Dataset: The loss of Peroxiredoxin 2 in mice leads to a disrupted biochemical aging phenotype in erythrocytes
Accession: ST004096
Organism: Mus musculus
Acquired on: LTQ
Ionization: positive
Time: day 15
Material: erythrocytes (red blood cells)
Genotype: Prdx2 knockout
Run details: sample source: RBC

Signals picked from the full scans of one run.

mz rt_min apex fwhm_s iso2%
346.2 1.51 1.6e4 3 -
309.1 1.51 1.4e4 3 -
315.1 1.51 1.2e4 4 -
306.2 1.51 1.1e4 3 -
232.8 1.51 1.0e4 2 -
528.4 1.52 7.1e4 2 -
412.5 1.52 2.5e4 2 -
290.8 1.52 1.5e4 2 -
356.7 1.52 1.4e4 2 -
247.9 1.52 1.3e4 3 -
322.0 1.52 1.0e4 3 -
194.1 1.52 3.4e4 11 -
262.1 1.52 2.2e4 1 -
329.8 1.53 2.3e4 1 -
520.0 1.54 1.2e4 2 -
265.2 1.54 9.8e3 3 -
233.4 1.55 1.4e4 2 -
444.2 1.55 1.1e4 2 -
259.2 1.56 1.0e4 2 -
466.1 1.57 3.0e4 5 11
125.2 1.57 1.3e4 17 -
259.9 1.57 1.2e4 11 -
204.1 1.61 2.5e4 20 -
226.1 1.61 1.9e4 2 -
411.2 1.61 1.6e4 7 -
278.3 1.62 1.3e4 14 -
118.1 1.62 1.9e4 20 -
323.2 1.63 3.4e4 2 -
187.0 1.65 4.4e4 5 -
336.9 1.65 3.6e4 2 11
352.1 1.65 9.6e3 4 -
410.1 1.67 1.2e4 11 -
411.7 1.68 1.7e4 5 -
538.1 1.68 1.0e4 2 21
417.3 1.70 9.8e3 8 -
134.2 1.70 3.9e4 9 -
117.1 1.70 2.6e4 7 -
224.0 1.70 2.2e4 20 -
243.2 1.71 1.7e4 2 -
259.5 1.71 1.1e4 4 -
240.1 1.73 2.8e4 2 -
367.2 1.74 1.3e4 2 -
394.4 1.76 4.6e4 11 -
120.2 1.77 1.3e4 28 -
411.4 1.78 2.3e4 6 -
121.1 1.79 6.8e4 20 -
105.1 1.81 3.0e4 3 -
122.2 1.82 1.7e4 7 -
411.1 1.82 1.6e4 2 -
185.1 1.83 6.7e4 3 -
223.0 1.84 3.1e4 20 -
302.2 1.84 4.6e4 2 -
358.2 1.84 1.0e4 3 -
252.0 1.84 9.9e3 4 -
446.1 1.85 2.5e4 2 -
563.9 1.85 1.7e4 2 -
344.9 1.85 1.3e4 2 -
289.3 1.85 1.2e4 2 -
449.9 1.85 1.2e4 3 -
108.2 1.85 1.0e4 8 -
383.8 1.85 9.9e3 2 -
334.9 1.85 9.8e3 3 -
243.3 1.86 4.0e4 2 -
368.2 1.86 3.9e4 2 -
307.9 1.86 3.7e4 2 -
746.2 1.86 3.0e4 1 -
280.0 1.86 2.4e4 3 -
369.3 1.86 2.3e4 3 -
322.0 1.86 1.9e4 2 -
343.7 1.86 1.5e4 2 -
380.2 1.86 1.4e4 3 -
288.1 1.86 1.0e4 6 -
329.3 1.86 1.4e4 8 -
305.1 1.86 1.2e4 3 -
566.2 1.86 1.1e4 2 -
360.9 1.86 1.0e4 2 -
329.9 1.87 3.1e4 6 -
419.3 1.88 1.2e4 4 -
225.1 1.89 2.3e4 3 -
394.4 1.90 4.9e4 5 -
122.2 1.90 1.5e4 20 -
410.7 1.90 1.5e4 5 -
380.1 1.90 2.3e4 2 -
126.1 1.90 1.3e4 3 -
211.1 1.91 2.5e4 6 -
198.0 1.92 4.3e4 21 -
410.1 1.92 1.3e4 14 -
475.1 1.93 9.9e3 2 -
436.1 1.95 2.6e4 2 11
411.5 1.97 2.4e4 10 -
240.1 1.97 1.5e4 4 -
245.1 1.97 1.5e4 3 -
246.1 1.97 1.3e4 4 -
231.1 1.98 6.8e4 2 -
217.1 1.98 5.9e4 11 -
209.1 1.98 2.7e4 12 -
286.1 2.00 1.3e4 3 -
543.3 2.00 1.2e4 1 9
115.1 2.02 2.8e4 4 -
121.1 2.02 7.1e4 21 -
316.2 2.02 4.2e4 2 -
419.2 2.02 1.4e4 2 -
394.4 2.03 4.1e4 6 -
242.1 2.05 1.9e4 3 -
409.2 2.05 1.0e4 2 -
178.1 2.05 2.5e4 46 -
445.1 2.06 4.0e4 2 13
417.3 2.08 1.5e4 17 -
293.2 2.08 1.2e4 2 -
201.0 2.09 2.7e4 21 -
235.1 2.10 2.0e4 16 -
229.0 2.11 4.9e4 2 -
411.0 2.11 2.6e4 11 -
230.0 2.11 1.6e4 3 -
233.1 2.11 1.4e4 6 -
228.1 2.11 2.0e4 3 -
307.2 2.11 9.8e3 3 -
392.1 2.12 1.1e4 2 -
233.3 2.13 1.9e4 16 -
385.3 2.15 1.0e4 3 -
462.2 2.16 2.8e4 1 15
259.2 2.16 9.9e3 4 -
259.9 2.17 2.2e4 13 -
189.0 2.18 1.4e4 21 -
300.3 2.20 4.1e4 2 -
517.8 2.21 1.7e4 2 -
309.0 2.21 1.2e4 2 -
339.0 2.21 1.1e4 2 -
603.8 2.22 5.4e4 2 -
519.1 2.22 2.0e4 2 -
340.8 2.22 1.7e4 2 -
390.0 2.22 1.6e4 2 -
248.1 2.22 1.4e4 2 -
406.1 2.22 1.2e4 3 -
421.5 2.22 1.2e4 3 -
518.2 2.22 1.2e4 2 -
399.3 2.22 1.2e4 2 -
488.1 2.22 1.1e4 2 -
289.1 2.22 1.0e4 2 -
387.6 2.22 9.7e3 2 -
269.1 2.23 2.2e4 2 -
312.1 2.23 1.8e4 2 -
354.2 2.23 1.8e4 2 -
343.9 2.23 1.7e4 2 -
322.2 2.23 1.1e4 3 -
441.0 2.23 1.0e4 2 -
318.1 2.23 1.0e4 2 -
232.2 2.23 4.0e4 3 -
208.2 2.24 5.2e4 3 -
298.1 2.24 4.3e4 2 -
205.1 2.24 5.8e4 2 -
117.1 2.24 2.4e4 4 -
239.1 2.26 1.9e4 23 -
410.2 2.26 1.6e4 3 -
445.1 2.27 4.0e4 2 12
255.3 2.27 2.3e4 4 -
261.1 2.27 1.6e4 3 -
121.1 2.27 6.0e4 21 -
275.2 2.27 2.8e4 2 -
284.1 2.27 2.6e4 2 -
411.6 2.27 2.3e4 13 -
253.1 2.27 1.8e4 3 -
409.0 2.27 1.1e4 5 -
289.0 2.27 1.1e4 4 -
164.0 2.28 4.5e4 23 -
409.5 2.28 1.0e4 7 -
176.0 2.29 2.4e4 22 -
354.2 2.29 1.8e4 3 -
101.2 2.29 1.5e4 5 -
336.8 2.29 1.4e4 3 -
148.2 2.29 3.1e4 22 -
244.0 2.29 3.0e4 2 -
252.2 2.29 1.5e4 2 -
144.2 2.30 1.3e4 64 -
245.1 2.31 2.8e4 5 -
142.2 2.31 1.1e4 64 -
300.2 2.33 7.1e4 2 -
301.0 2.33 3.5e4 2 -
329.5 2.33 1.8e4 5 -
445.1 2.34 2.2e4 3 -
246.1 2.34 2.0e4 2 -
209.1 2.36 2.8e4 19 -
194.1 2.37 3.3e4 23 -
411.8 2.37 2.3e4 3 -
445.1 2.37 2.9e4 3 -
278.4 2.39 1.7e4 13 -
328.1 2.39 1.1e4 3 -
411.2 2.41 3.4e4 10 -
224.0 2.41 3.3e4 20 -
154.0 2.41 1.7e4 2 -
533.2 2.41 1.0e4 1 -
172.2 2.42 3.1e4 22 -
177.0 2.42 2.1e4 23 -
200.1 2.44 3.1e4 23 -
101.2 2.44 1.4e4 7 -
445.1 2.45 2.5e4 2 -
411.8 2.46 2.2e4 5 -
280.1 2.46 1.9e4 7 -
468.1 2.46 1.8e4 2 15
323.4 2.47 1.3e4 13 -
416.2 2.47 1.9e4 3 -
259.1 2.47 1.0e4 17 -
128.2 2.48 1.5e4 23 -
300.0 2.49 6.1e4 2 -
261.1 2.49 2.5e4 2 -
189.0 2.49 1.7e4 22 -
507.8 2.49 1.5e4 2 19
226.1 2.49 1.4e4 7 -
242.1 2.49 1.3e4 14 -
305.1 2.49 9.9e3 3 -
201.0 2.50 6.3e4 3 -
206.1 2.50 6.1e4 2 -
175.0 2.50 2.5e4 22 -
301.0 2.50 2.4e4 2 -
118.2 2.50 2.0e4 23 -
283.1 2.50 1.3e4 5 -
222.0 2.50 1.2e4 7 -
319.1 2.50 2.5e4 2 -
410.7 2.50 2.2e4 4 -
286.1 2.50 1.1e4 16 -
233.3 2.51 1.9e4 9 -
328.1 2.52 2.0e4 3 -
442.0 2.52 1.5e4 4 -
162.1 2.53 2.8e4 22 -
329.1 2.53 1.3e4 7 -
262.0 2.53 1.2e4 3 -
288.1 2.53 1.1e4 6 -
475.1 2.53 1.1e4 2 -
474.1 2.54 1.9e4 2 -
113.2 2.54 1.1e4 6 -
180.2 2.55 5.1e4 24 -
220.0 2.55 1.7e4 22 -
417.3 2.56 2.4e4 19 -
160.1 2.56 1.9e4 39 -
225.1 2.56 1.5e4 8 -
101.3 2.56 1.5e4 4 -
284.1 2.57 3.7e4 3 -
228.1 2.57 2.9e4 4 -
274.9 2.57 1.4e4 2 -
214.0 2.58 4.1e4 2 -
227.2 2.58 3.7e4 2 -
179.1 2.58 3.5e4 3 -
219.0 2.58 3.1e4 2 -
215.1 2.58 2.0e4 17 -
258.0 2.58 1.5e4 2 -
250.2 2.58 1.4e4 3 -
257.1 2.58 1.4e4 2 -
247.1 2.58 1.0e4 10 -
229.1 2.59 2.1e4 4 -
291.1 2.59 1.0e4 2 -
261.2 2.60 7.1e4 2 -
299.9 2.60 6.6e4 2 -
584.7 2.60 3.5e4 2 26
302.9 2.60 3.5e4 2 -
436.5 2.60 2.9e4 2 -
440.0 2.60 2.3e4 2 -
284.9 2.60 2.1e4 3 -
584.0 2.60 2.0e4 3 -
444.8 2.60 2.0e4 2 -
277.1 2.60 1.8e4 2 -
269.1 2.60 1.6e4 7 -
392.2 2.60 1.1e4 3 -
401.2 2.60 1.1e4 5 -
190.1 2.60 7.0e4 2 -
435.1 2.60 3.4e4 3 -
557.5 2.60 3.2e4 1 -
354.8 2.60 3.1e4 2 -
439.0 2.60 2.9e4 1 -
299.0 2.60 2.8e4 2 -
421.1 2.60 2.4e4 3 -
272.2 2.60 2.4e4 3 -
365.1 2.60 2.2e4 1 -
411.8 2.60 1.9e4 3 -
363.2 2.60 1.8e4 2 -
425.9 2.60 1.6e4 4 -
357.0 2.60 1.5e4 2 -
437.9 2.60 1.5e4 4 -
448.0 2.60 1.5e4 2 -
304.0 2.60 1.4e4 10 -
366.0 2.60 1.4e4 3 -
372.3 2.60 1.3e4 2 -
298.0 2.60 1.2e4 2 -
443.8 2.60 1.2e4 1 -
420.1 2.60 1.2e4 3 -
376.2 2.60 1.2e4 2 -
353.9 2.61 6.0e4 3 -
573.8 2.61 4.1e4 2 -
302.0 2.61 2.2e4 4 -
405.0 2.61 1.6e4 2 -
583.2 2.61 1.5e4 2 -
222.4 2.61 1.1e4 3 -
390.1 2.62 6.6e4 4 -
456.0 2.62 3.6e4 3 -
351.7 2.62 3.3e4 4 -
589.9 2.62 3.2e4 2 -
431.1 2.62 2.9e4 2 -
216.1 2.62 2.8e4 7 -
433.2 2.62 2.7e4 3 -
569.7 2.62 2.6e4 2 -
576.8 2.62 2.2e4 2 -
406.1 2.62 2.1e4 3 -
407.3 2.62 1.7e4 4 -
625.4 2.62 1.7e4 4 -
382.0 2.62 1.6e4 3 -
314.9 2.62 1.6e4 4 -
611.3 2.62 1.1e4 2 -
639.3 2.62 1.1e4 4 -
399.4 2.62 1.0e4 3 -
426.9 2.62 1.0e4 3 -
602.5 2.62 9.8e3 2 -
622.8 2.62 7.0e4 2 -
245.0 2.62 5.4e4 3 -
382.8 2.62 5.1e4 2 -
640.1 2.62 5.0e4 2 -
452.9 2.62 4.4e4 2 -
371.3 2.62 4.2e4 2 -
318.9 2.62 4.1e4 1 -
244.0 2.62 4.1e4 3 -
574.9 2.62 3.4e4 2 -
407.0 2.62 3.4e4 2 -
422.0 2.62 3.3e4 2 -
609.0 2.62 3.2e4 2 -
614.8 2.62 2.6e4 2 -
230.0 2.62 2.1e4 5 -
438.6 2.62 2.1e4 2 -
616.6 2.62 1.9e4 2 -
422.9 2.62 1.9e4 3 -
592.0 2.62 1.9e4 2 -
617.8 2.62 1.7e4 1 -
424.0 2.62 1.7e4 2 -
432.1 2.62 1.6e4 3 -
381.6 2.62 1.5e4 3 -
286.9 2.62 1.5e4 4 -
413.3 2.62 1.5e4 2 -
598.9 2.62 1.5e4 2 -
604.1 2.62 1.4e4 2 -
603.2 2.62 1.2e4 2 -
307.2 2.62 1.2e4 4 -
383.8 2.63 5.6e4 3 -
316.0 2.63 5.6e4 3 -
452.4 2.63 3.2e4 2 -
423.2 2.63 2.9e4 3 -
433.1 2.63 2.6e4 3 -
600.6 2.63 2.4e4 3 -
605.2 2.63 2.0e4 2 -
321.9 2.63 1.5e4 3 -
774.9 2.63 1.4e4 2 -
326.2 2.63 1.3e4 3 -
409.0 2.63 1.1e4 9 -
223.1 2.64 4.6e4 9 -
329.9 2.64 2.4e4 19 -
416.6 2.64 2.1e4 3 -
596.6 2.64 2.0e4 3 -
314.0 2.64 1.8e4 4 -
242.1 2.64 1.4e4 6 -
408.6 2.64 1.3e4 3 -
595.8 2.64 1.3e4 1 -
594.5 2.64 1.3e4 2 -
312.2 2.64 1.2e4 5 -
254.1 2.64 1.3e4 4 -
441.9 2.64 1.2e4 5 -
292.2 2.64 1.1e4 5 -
479.2 2.64 1.0e4 2 -
140.2 2.65 1.5e4 3 -
232.0 2.65 1.4e4 5 -
329.2 2.65 1.2e4 5 -
306.8 2.65 1.1e4 3 -
268.1 2.66 5.3e4 2 -
192.1 2.66 2.3e4 7 -
117.1 2.66 1.3e4 6 -
122.2 2.66 1.2e4 5 -
271.1 2.66 1.0e4 6 -
164.0 2.67 4.0e4 6 -
191.1 2.67 3.4e4 6 -
273.1 2.67 1.5e4 4 -
418.4 2.67 1.0e4 17 -
344.2 2.68 6.3e4 2 10
251.0 2.68 2.0e4 7 -
805.4 2.68 1.7e4 6 17
369.3 2.68 1.4e4 3 -
246.1 2.68 1.3e4 6 -
349.2 2.68 1.1e4 2 -
404.2 2.68 2.2e4 2 -
403.2 2.68 1.8e4 2 -
278.2 2.68 1.6e4 7 -
333.1 2.68 1.5e4 2 -
409.9 2.68 1.5e4 10 -
267.2 2.68 1.3e4 7 -
405.3 2.68 1.2e4 2 -
441.4 2.68 9.9e3 3 -
258.1 2.69 2.6e4 3 -
363.2 2.69 2.1e4 2 -
167.0 2.70 5.9e4 52 -
121.1 2.70 4.9e4 5 -
148.2 2.70 2.9e4 6 -
357.3 2.70 2.8e4 3 -
165.0 2.71 2.9e4 7 -
417.3 2.71 2.2e4 5 -
372.2 2.71 2.2e4 2 -
239.1 2.71 1.6e4 5 -
